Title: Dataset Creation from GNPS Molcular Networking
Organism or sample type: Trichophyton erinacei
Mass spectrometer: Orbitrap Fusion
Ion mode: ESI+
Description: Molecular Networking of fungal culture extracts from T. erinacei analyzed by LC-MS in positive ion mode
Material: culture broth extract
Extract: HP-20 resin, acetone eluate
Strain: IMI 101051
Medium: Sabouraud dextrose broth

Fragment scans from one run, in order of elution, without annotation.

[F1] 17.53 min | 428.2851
158.0790  0.04 / 317.2480  0.13 / 328.2261  0.08 / 335.2141  0.81 / 336.2361  0.30 / 353.1981  0.35 / 354.3091  0.11 / 400.2701  0.05 / 410.2581  1.00 / 411.2310  0.35

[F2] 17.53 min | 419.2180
254.1961  1.00 / 288.2121  0.33 / 289.1080  0.41 / 306.3781  0.27 / 373.1901  0.45 / 375.1641  0.50 / 376.0720  0.47 / 383.2681  0.25 / 391.2991  0.17 / 401.1181  0.79

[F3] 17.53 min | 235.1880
80.0981  0.05 / 122.1271  0.89 / 136.1211  1.00 / 140.1811  0.13 / 167.1290  0.06 / 179.1411  0.08 / 190.1971  0.24 / 207.2021  0.20

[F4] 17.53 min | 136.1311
67.9561  1.00 / 68.9891  0.18 / 80.0091  0.63 / 94.0881  0.07

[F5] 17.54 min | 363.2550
209.0440  0.05 / 251.1481  0.59 / 252.0821  0.12 / 267.2881  0.08 / 275.2291  0.08 / 291.1930  0.06 / 307.1051  0.09 / 335.1780  0.04 / 345.2961  1.00 / 346.2671  0.33

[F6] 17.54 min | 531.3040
484.2291  0.14 / 485.1941  0.21 / 486.0771  0.28 / 487.2570  0.18 / 502.2740  0.12 / 503.2290  0.43 / 504.2271  0.31 / 512.2581  0.27 / 513.2610  1.00 / 514.2050  0.56

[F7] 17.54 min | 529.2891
371.1880  0.20 / 475.3810  0.22 / 483.2601  0.35 / 484.1841  0.26 / 485.1390  0.24 / 493.2931  0.30 / 501.2261  0.60 / 502.2010  0.42 / 511.2170  1.00 / 512.2250  0.85

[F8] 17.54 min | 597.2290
483.2010  0.21 / 550.1620  0.34 / 551.2820  0.55 / 552.2371  0.30 / 568.2551  0.72 / 569.2811  0.43 / 570.2081  0.29 / 578.2971  0.83 / 579.1841  1.00 / 580.2040  0.47

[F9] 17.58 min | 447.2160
299.1920  0.25 / 333.1701  0.18 / 335.2350  0.41 / 401.2280  0.23 / 410.2811  0.56 / 411.2841  0.22 / 419.2330  0.99 / 420.2291  0.23 / 428.2881  1.00 / 429.2531  0.44

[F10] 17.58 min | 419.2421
226.1611  0.19 / 234.2021  0.20 / 254.1091  0.71 / 288.1251  0.24 / 289.0531  0.17 / 373.1681  0.28 / 375.3091  0.46 / 376.1351  0.29 / 401.1831  1.00 / 402.1750  0.37

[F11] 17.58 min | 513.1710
309.1561  0.05 / 327.1100  0.04 / 449.1951  0.03 / 465.1220  1.00 / 466.1050  0.33 / 467.1640  0.11 / 468.1681  0.04 / 494.2991  0.04 / 495.1551  0.24 / 496.1511  0.08

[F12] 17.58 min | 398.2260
285.0520  0.03 / 352.1601  0.02 / 369.4151  0.03 / 370.1620  1.00 / 371.0800  0.15 / 371.9821  0.05 / 373.1701  0.05 / 374.1981  0.03 / 389.0481  0.03 / 389.8491  0.03

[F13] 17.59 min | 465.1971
233.0871  0.26 / 261.1141  0.59 / 278.1500  0.10 / 279.0850  0.51 / 401.2271  0.09 / 403.1201  0.13 / 419.2210  1.00 / 420.0951  0.11 / 447.1251  0.26 / 448.2081  0.10

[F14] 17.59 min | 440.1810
309.0911  0.24 / 310.1221  0.06 / 327.0951  0.11 / 392.1810  1.00 / 393.1390  0.30 / 394.1431  0.38 / 395.1511  0.14 / 421.2821  0.07 / 422.1610  0.48 / 423.1151  0.15

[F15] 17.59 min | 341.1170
194.0790  0.14 / 228.1011  0.57 / 234.8740  0.03 / 273.1750  0.09 / 312.1490  0.09 / 313.1711  1.00 / 314.1481  0.09 / 322.2000  0.02

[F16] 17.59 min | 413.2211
326.1311  1.00 / 327.1141  0.37 / 335.1960  0.76 / 357.2751  0.38 / 364.0991  0.56 / 365.3401  0.36 / 368.2310  0.35 / 370.1360  0.21 / 394.1920  0.94 / 395.1131  0.94

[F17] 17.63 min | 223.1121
167.1281  1.00 / 168.0281  0.14 / 168.8581  0.02 / 185.0861  0.15 / 186.0751  0.03 / 195.0931  0.36 / 196.1491  0.08 / 205.1771  0.03 / 206.1270  0.09 / 213.1260  0.05

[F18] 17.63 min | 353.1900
240.0811  1.00 / 254.0931  0.53 / 268.1071  0.55 / 282.2031  0.74 / 283.1130  0.26 / 297.0950  0.40 / 308.2131  0.28 / 325.2301  0.66 / 335.1981  0.97 / 336.1651  0.34

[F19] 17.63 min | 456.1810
325.0791  0.33 / 343.0670  0.10 / 408.1461  1.00 / 409.1351  0.15 / 410.1181  0.52 / 419.3160  0.13 / 426.1160  0.15 / 427.1420  0.15 / 437.2851  0.68 / 438.1611  0.67

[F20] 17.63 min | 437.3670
199.1561  0.10 / 201.1981  0.52 / 279.0960  0.12 / 297.2431  0.15 / 307.0561  0.13 / 325.1320  0.57 / 408.2640  0.18 / 410.1801  0.27 / 419.2931  1.00 / 420.3871  0.20

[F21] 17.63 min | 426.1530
233.0891  0.38 / 261.0540  1.00 / 262.0500  0.35 / 279.0661  0.50 / 280.0591  0.12 / 291.0441  0.35 / 380.1051  0.96 / 381.1271  0.27 / 384.1630  0.12 / 408.1381  0.12

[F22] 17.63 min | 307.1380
194.1441  0.36 / 223.1540  0.02 / 239.1101  0.03 / 279.1230  1.00 / 280.0680  0.10 / 289.1341  0.05 / 297.0581  0.10

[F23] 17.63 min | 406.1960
263.1091  1.00 / 293.1020  0.32 / 307.1110  0.25 / 335.2071  0.31 / 361.1761  0.26 / 377.2870  0.39 / 378.2111  0.84 / 387.2891  0.33 / 388.2031  0.33 / 389.1430  0.23

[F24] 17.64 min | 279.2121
180.1331  0.38 / 182.1721  0.12 / 194.1560  0.14 / 222.0890  0.38 / 223.1121  0.21 / 233.1481  0.08 / 250.1341  0.09 / 251.1710  1.00 / 252.0881  0.15 / 261.0410  0.11

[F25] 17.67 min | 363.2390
223.1201  0.06 / 251.1531  1.00 / 251.9541  0.22 / 275.2041  0.45 / 276.1890  0.13 / 277.0650  0.08 / 291.2130  0.09 / 308.1370  0.04 / 345.2521  0.72 / 346.2641  0.40

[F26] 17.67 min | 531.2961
372.0900  0.12 / 485.2521  0.30 / 486.2491  0.47 / 487.2060  0.19 / 488.1031  0.12 / 503.2801  0.49 / 504.2461  0.20 / 512.2400  0.50 / 513.2371  1.00 / 514.2500  0.66

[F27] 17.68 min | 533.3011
415.1051  0.15 / 418.2210  0.13 / 420.9960  0.17 / 444.1660  0.16 / 486.1400  0.23 / 486.8881  0.14 / 488.1540  0.32 / 505.2130  0.24 / 514.2910  0.56 / 515.2380  1.00

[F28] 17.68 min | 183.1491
70.0231  0.05 / 86.1181  0.02 / 127.1631  0.12 / 138.0811  0.91 / 139.0401  0.04 / 155.1710  1.00 / 156.1441  0.07

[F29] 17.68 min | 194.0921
70.0611  0.48 / 105.1441  0.16 / 138.1290  0.20 / 139.0821  0.16 / 152.0711  0.29 / 165.0890  0.58 / 166.0971  1.00 / 167.0700  0.35 / 175.1351  0.67 / 176.1530  0.19

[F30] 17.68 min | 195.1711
109.1481  1.00 / 111.0521  0.06 / 123.1281  0.05 / 125.1301  0.38 / 135.0960  0.05 / 139.1151  0.95 / 149.1521  0.98 / 151.1611  0.96 / 153.0271  0.13 / 167.1511  0.88
